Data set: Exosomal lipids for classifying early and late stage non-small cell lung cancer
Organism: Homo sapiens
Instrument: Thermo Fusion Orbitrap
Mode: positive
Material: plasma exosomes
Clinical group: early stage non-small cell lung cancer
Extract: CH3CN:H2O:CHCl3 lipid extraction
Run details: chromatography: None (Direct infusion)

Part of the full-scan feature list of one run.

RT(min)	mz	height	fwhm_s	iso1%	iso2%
9.07	202.107	9.6e4	48	-	-
9.16	722.527	1.1e5	43	-	-
9.33	469.327	1.4e5	81	-	-
9.33	997.604	1.2e5	48	-	-
9.51	456.405	1.3e5	59	-	-
9.60	389.257	1.0e6	75	-	-
9.60	301.205	3.4e5	54	-	-
9.60	768.536	1.6e5	86	-	-
9.60	301.329	1.4e5	43	-	-
9.60	542.927	1.3e5	32	-	-
9.60	611.322	1.1e5	27	-	-
9.69	446.120	1.3e5	247	-	-
9.87	978.658	1.7e5	108	-	-
9.87	350.207	1.5e5	32	-	-
9.87	321.315	1.3e5	113	-	-
9.87	475.294	1.2e5	43	-	-
9.96	389.257	1.0e6	27	-	-
9.96	491.796	1.7e5	247	-	-
10.05	903.741	1.7e5	242	-	-
10.05	587.442	1.4e5	269	-	-
